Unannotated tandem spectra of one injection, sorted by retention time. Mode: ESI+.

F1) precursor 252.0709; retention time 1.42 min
[80.9451,117]
[98.9557,126]
[116.9661,688]
[126.9506,78]
[144.9611,999]
[187.0077,274]
[229.0546,239]

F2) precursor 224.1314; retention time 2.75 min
[53.0396,18]
[58.0662,129]
[60.0817,80]
[77.0393,16]
[79.0552,192]
[91.0554,161]
[93.0712,633]
[95.0504,39]
[103.0555,30]
[105.0462,35]
[114.9496,19]
[115.9248,14]
[119.0508,81]
[121.0665,262]
[155.9766,69]
[156.9843,15]
[165.0569,324]
[177.9592,31]
[200.9756,56]
[224.1310,999]

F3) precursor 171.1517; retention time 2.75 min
[55.0552,328]
[69.0709,65]
[71.9304,47]
[72.0454,993]
[77.9041,36]
[79.0554,58]
[81.0712,54]
[83.0866,390]
[86.0975,59]
[89.0721,999]
[89.9412,81]
[92.0634,33]
[97.0661,85]
[97.1023,57]
[107.0870,59]
[107.9519,50]
[125.0616,39]
[130.9681,131]
[148.9786,268]
[171.1516,909]

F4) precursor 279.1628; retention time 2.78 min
[57.0708,67]
[67.0552,45]
[70.0659,21]
[81.0709,23]
[91.0555,28]
[92.0507,23]
[95.0865,45]
[108.0456,37]
[116.0720,45]
[121.0301,37]
[124.0884,30]
[136.0774,57]
[149.0252,999]
[173.0536,28]
[201.0492,159]
[204.0458,46]
[205.0883,22]
[219.0595,247]

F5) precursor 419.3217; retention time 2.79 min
[57.0709,501]
[71.0866,999]
[85.1023,544]
[91.9802,33]
[105.9521,28]
[118.8627,28]
[127.1499,57]
[149.0256,983]
[323.6742,36]
[359.4156,34]

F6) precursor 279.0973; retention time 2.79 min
[57.0709,51]
[65.0396,20]
[67.0553,54]
[81.0709,47]
[91.0554,39]
[92.0507,27]
[95.0871,28]
[105.0712,28]
[108.0460,39]
[116.0720,80]
[121.0301,45]
[124.0887,48]
[136.0779,74]
[149.0256,999]
[156.0139,22]
[173.0536,32]
[201.0494,185]
[204.0465,59]
[205.0881,23]
[219.0602,273]
[279.0972,757]

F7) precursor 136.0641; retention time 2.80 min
[55.9356,15]
[72.9383,14]
[91.0556,277]
[94.0416,14]
[108.0204,8]
[118.0669,104]
[119.0372,49]
[119.0510,21]
[136.0639,999]

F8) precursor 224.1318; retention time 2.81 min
[53.0395,24]
[58.0661,156]
[60.0818,102]
[77.0397,33]
[79.0553,222]
[91.0555,196]
[93.0712,752]
[95.0506,41]
[96.9388,43]
[103.0557,25]
[105.0459,41]
[119.0510,94]
[121.0664,282]
[155.9768,84]
[156.9846,20]
[165.0570,418]
[177.9591,38]
[200.9757,87]
[224.1310,999]

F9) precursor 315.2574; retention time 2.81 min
[55.0551,152]
[57.0708,80]
[65.0209,56]
[67.0552,126]
[69.0708,415]
[79.0555,128]
[80.0624,59]
[81.0711,340]
[83.0502,85]
[86.0974,63]
[93.0709,330]
[95.0868,189]
[96.0454,55]
[97.0660,180]
[97.0924,56]
[97.1027,267]
[111.1183,127]
[121.1028,726]
[131.0874,147]
[134.0075,71]
[139.1138,776]
[149.0979,118]
[150.0034,70]
[157.1246,105]
[167.1104,67]
[185.1202,105]
[203.1305,999]
[259.1943,413]
[269.1034,155]

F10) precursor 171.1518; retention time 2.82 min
[53.0396,25]
[55.0553,290]
[69.0709,52]
[71.9305,67]
[72.0455,899]
[79.0554,47]
[81.0713,42]
[83.0503,41]
[83.0867,288]
[86.0974,30]
[89.0722,792]
[89.9411,125]
[97.0663,39]
[97.1029,31]
[107.9518,52]
[111.0457,33]
[125.0978,37]
[130.9684,174]
[148.9791,306]
[171.1517,999]

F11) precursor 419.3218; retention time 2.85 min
[57.0711,585]
[64.9495,28]
[71.0867,999]
[85.1026,521]
[86.0977,40]
[127.1500,67]
[149.0258,955]
[231.1260,36]
[291.9508,31]
[331.3196,37]

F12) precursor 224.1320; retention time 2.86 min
[58.0662,142]
[60.0819,111]
[77.0396,23]
[79.0553,216]
[91.0555,178]
[93.0712,672]
[95.0503,42]
[103.0559,21]
[105.0463,19]
[114.9498,27]
[119.0507,85]
[121.0665,245]
[132.9609,21]
[155.9768,70]
[156.9844,18]
[165.0570,354]
[177.9587,21]
[200.9751,76]
[224.1311,999]

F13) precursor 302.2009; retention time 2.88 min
[58.0661,23]
[62.0611,55]
[81.0711,190]
[84.0818,96]
[95.0872,25]
[102.0929,999]
[123.1186,203]
[128.1091,30]
[302.2005,517]

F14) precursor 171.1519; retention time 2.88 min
[55.0553,282]
[58.0697,27]
[71.9305,33]
[72.0455,858]
[79.0552,42]
[83.0505,32]
[83.0867,269]
[86.0975,50]
[89.0722,823]
[89.9413,135]
[93.0712,42]
[97.1025,29]
[107.0506,31]
[107.0877,32]
[107.9520,59]
[111.0453,45]
[111.0824,29]
[125.0980,37]
[130.9681,105]
[148.9789,181]
[171.1517,999]

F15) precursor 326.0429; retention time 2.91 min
[149.8546,54]
[232.0322,170]
[233.0399,394]
[243.0166,52]
[246.0477,272]
[260.0276,185]
[261.0350,251]
[264.0046,110]
[265.0115,58]
[279.9996,156]
[308.0308,523]
[326.0423,999]

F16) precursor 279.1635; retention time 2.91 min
[57.0709,47]
[67.0552,39]
[70.0663,55]
[81.0712,24]
[91.0558,31]
[92.0508,28]
[116.0727,64]
[119.0514,27]
[121.0304,22]
[124.0889,47]
[136.0774,72]
[149.0257,999]
[156.0135,21]
[173.0544,49]
[201.0496,169]
[204.0468,61]
[205.0889,21]
[219.0603,241]

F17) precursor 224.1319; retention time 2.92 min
[53.0397,22]
[58.0662,156]
[60.0819,94]
[77.0396,20]
[79.0553,245]
[84.9386,18]
[91.0555,199]
[93.0713,804]
[95.0507,59]
[96.9391,28]
[103.0555,42]
[105.0462,25]
[119.0511,95]
[121.0666,212]
[137.9670,25]
[150.0289,19]
[155.9767,78]
[156.9849,33]
[165.0570,431]
[177.9589,38]
[200.9759,49]
[224.1314,999]

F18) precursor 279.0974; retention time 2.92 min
[57.0708,48]
[67.0553,30]
[70.0662,31]
[81.0711,33]
[91.0554,43]
[95.0867,37]
[105.0714,23]
[108.0460,38]
[116.0723,56]
[121.0299,42]
[124.0885,43]
[136.0778,54]
[149.0256,999]
[156.0134,24]
[173.0529,28]
[201.0492,146]
[204.0466,57]
[205.0894,30]
[219.0599,282]
[279.0970,599]

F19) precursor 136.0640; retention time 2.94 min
[55.9355,14]
[72.9382,14]
[91.0556,327]
[94.0417,11]
[118.0669,106]
[119.0370,45]
[119.0510,28]
[136.0638,999]

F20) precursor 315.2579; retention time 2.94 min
[55.0553,96]
[57.0708,83]
[67.0553,94]
[69.0711,297]
[79.0553,130]
[81.0711,291]
[93.0712,288]
[95.0869,158]
[97.0664,162]
[97.1025,202]
[107.0871,86]
[111.1184,66]
[121.1030,546]
[131.0880,66]
[139.1138,631]
[149.0983,84]
[157.1248,105]
[185.1200,175]
[203.1309,999]
[259.1938,514]
[269.1031,132]

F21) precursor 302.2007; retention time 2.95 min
[57.0710,25]
[62.0611,57]
[72.0817,30]
[81.0709,181]
[84.0820,74]
[86.0975,46]
[95.0868,31]
[102.0928,999]
[123.1187,220]
[128.1088,28]
[302.2007,610]

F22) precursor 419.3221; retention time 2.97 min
[57.0710,558]
[71.0867,999]
[85.1025,556]
[86.0976,69]
[120.0778,29]
[121.0305,37]
[127.1507,68]
[149.0257,938]
[219.9085,32]
[318.2421,34]

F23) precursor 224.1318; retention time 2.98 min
[53.0397,18]
[58.0662,142]
[60.0818,73]
[77.0395,27]
[79.0554,204]
[91.0556,170]
[93.0713,656]
[95.0504,45]
[102.9497,20]
[103.0558,23]
[105.0461,36]
[113.9655,23]
[114.9498,24]
[119.0509,102]
[120.0587,18]
[120.8322,14]
[121.0667,200]
[121.0859,31]
[137.9660,27]
[142.1627,15]
[155.9770,59]
[156.9850,18]
[165.0571,357]
[177.9586,40]
[200.9751,61]
[224.1312,999]

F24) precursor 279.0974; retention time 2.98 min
[57.0709,44]
[67.0552,32]
[70.0662,35]
[81.0710,32]
[91.0557,45]
[92.0506,27]
[95.0868,29]
[108.0462,34]
[116.0722,93]
[119.0507,24]
[121.0305,31]
[124.0888,47]
[136.0779,112]
[149.0256,999]
[173.0540,33]
[201.0492,153]
[204.0467,39]
[219.0603,248]
[279.0970,645]

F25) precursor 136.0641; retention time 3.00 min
[53.9401,7]
[55.9358,8]
[57.8894,7]
[91.0557,298]
[118.0670,114]
[119.0371,46]
[119.0511,27]
[136.0639,999]

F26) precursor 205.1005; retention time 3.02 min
[55.9355,59]
[57.0710,21]
[90.9492,21]
[115.0561,22]
[117.0716,22]
[118.0669,378]
[120.0829,31]
[121.0307,22]
[128.9527,53]
[132.0827,96]
[142.0676,52]
[143.0748,44]
[144.0828,193]
[146.0622,897]
[146.9638,42]
[149.0258,174]
[159.0945,92]
[163.9429,46]
[170.0625,77]
[181.9533,76]
[188.0735,999]
[205.1003,39]

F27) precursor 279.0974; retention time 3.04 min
[57.0709,56]
[67.0553,34]
[70.0663,55]
[81.0709,29]
[91.0556,49]
[92.0508,31]
[95.0870,23]
[108.0460,31]
[116.0725,137]
[119.0510,41]
[121.0302,28]
[124.0892,27]
[136.0776,128]
[149.0256,999]
[156.0131,22]
[173.0542,43]
[201.0495,206]
[204.0463,52]
[205.0892,26]
[219.0602,305]
[279.0974,684]

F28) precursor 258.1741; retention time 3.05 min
[57.0710,48]
[58.0662,999]
[76.9257,46]
[81.0712,192]
[84.0822,56]
[86.0979,57]
[95.8966,54]
[97.8750,44]
[115.0374,54]
[116.9518,55]
[123.1189,281]
[258.1737,951]

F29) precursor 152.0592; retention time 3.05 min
[51.9333,15]
[107.0508,54]
[110.0366,116]
[124.0775,31]
[128.0475,44]
[135.0324,169]
[152.0591,999]

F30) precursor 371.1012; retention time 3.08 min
[112.9840,57]
[162.0145,61]
[232.0323,190]
[233.0403,330]
[246.0482,209]
[260.0279,227]
[261.0358,142]
[279.0301,82]
[280.0000,69]
[308.0315,407]
[326.0422,999]

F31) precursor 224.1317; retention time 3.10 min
[53.0395,16]
[58.0662,153]
[60.0818,103]
[79.0554,290]
[91.0556,175]
[93.0713,719]
[95.0506,55]
[103.0556,31]
[105.0462,30]
[113.9651,24]
[114.9498,24]
[119.0509,63]
[121.0667,254]
[141.9601,17]
[155.9769,45]
[156.9854,24]
[165.0571,372]
[177.9589,25]
[200.9758,67]
[201.0514,17]
[224.1313,999]

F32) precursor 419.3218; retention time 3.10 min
[57.0710,521]
[70.0664,35]
[71.0867,999]
[85.1024,585]
[86.0977,47]
[105.8858,27]
[121.0307,42]
[127.1499,50]
[149.0256,902]
[221.0827,28]
[290.9310,27]
[346.4124,31]

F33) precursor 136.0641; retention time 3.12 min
[52.9940,8]
[73.0052,9]
[84.8871,8]
[88.9538,8]
[91.0556,278]
[92.0241,8]
[94.0415,14]
[105.8551,8]
[118.0669,108]
[119.0370,42]
[119.0504,18]
[136.0638,999]

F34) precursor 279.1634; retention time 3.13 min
[57.0709,57]
[70.0660,36]
[81.0710,27]
[92.0508,35]
[108.0459,50]
[116.0722,57]
[121.0303,44]
[124.0884,36]
[136.0782,71]
[149.0255,999]
[156.0141,26]
[173.0538,44]
[201.0494,177]
[204.0465,30]
[205.0890,24]
[219.0599,270]

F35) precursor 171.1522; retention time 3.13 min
[55.0554,267]
[69.0711,38]
[72.0456,999]
[79.0554,52]
[82.0729,25]
[83.0869,321]
[86.0977,48]
[89.0723,819]
[89.9413,116]
[93.0712,55]
[107.0870,51]
[107.9520,57]
[111.0462,61]
[130.9684,164]
[148.9796,260]
[171.1518,933]

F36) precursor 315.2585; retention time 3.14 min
[55.0553,126]
[57.0710,71]
[67.0554,57]
[69.0711,317]
[70.0665,92]
[79.0556,103]
[81.0712,429]
[83.0503,69]
[86.0975,92]
[93.0716,373]
[95.0871,127]
[97.0664,98]
[97.1028,216]
[107.0872,87]
[111.1180,74]
[121.1031,570]
[139.1141,575]
[149.0987,124]
[157.1257,65]
[167.1102,60]
[181.9509,70]
[185.1197,70]
[203.1308,999]
[259.1942,441]
[269.1030,126]

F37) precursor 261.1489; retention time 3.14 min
[61.9597,39]
[69.0712,59]
[84.0457,629]
[86.0978,999]
[99.0570,41]
[100.0274,44]
[130.0518,113]
[132.1043,491]
[173.8082,41]
[197.1321,57]
[198.1157,75]
[243.1375,82]
[244.1196,47]
[261.1487,171]

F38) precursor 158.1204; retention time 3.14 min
[55.9355,999]
[56.0506,351]
[69.0710,134]
[70.0662,79]
[71.9304,99]
[72.9383,411]
[73.9460,49]
[74.0247,42]
[78.9979,64]
[86.0977,293]
[88.9698,115]
[89.9413,132]
[90.9491,201]
[95.0504,31]
[95.0868,32]
[97.0092,69]
[99.0456,150]
[102.0564,181]
[105.9368,29]
[106.9935,109]
[107.9519,201]
[111.9699,37]
[112.0774,51]
[112.1138,759]
[113.0612,41]
[114.9732,86]
[117.9365,51]
[125.0048,119]
[125.9628,95]
[128.9527,778]
[130.0670,98]
[130.1246,52]
[135.9474,373]
[146.9635,320]
[153.9584,252]
[158.1199,145]

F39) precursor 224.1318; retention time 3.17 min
[53.0396,24]
[58.0663,130]
[60.0820,68]
[77.0399,23]
[79.0554,202]
[81.0710,15]
[91.0557,167]
[93.0713,624]
[95.0505,46]
[103.0559,24]
[105.0464,21]
[113.9657,31]
[114.9495,27]
[119.0509,79]
[120.0829,14]
[121.0667,230]
[150.0281,17]
[155.9767,46]
[156.9849,23]
[165.0572,348]
[177.9599,31]
[200.9754,49]
[224.1315,999]

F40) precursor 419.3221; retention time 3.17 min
[57.0710,499]
[63.9383,23]
[70.0315,23]
[70.0663,41]
[71.0867,999]
[72.0820,29]
[74.0613,31]
[85.1025,529]
[111.1199,33]
[116.1354,31]
[120.0820,30]
[121.0303,44]
[127.1500,88]
[149.0256,863]

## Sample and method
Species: Mus musculus
MS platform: Q Exactive
Study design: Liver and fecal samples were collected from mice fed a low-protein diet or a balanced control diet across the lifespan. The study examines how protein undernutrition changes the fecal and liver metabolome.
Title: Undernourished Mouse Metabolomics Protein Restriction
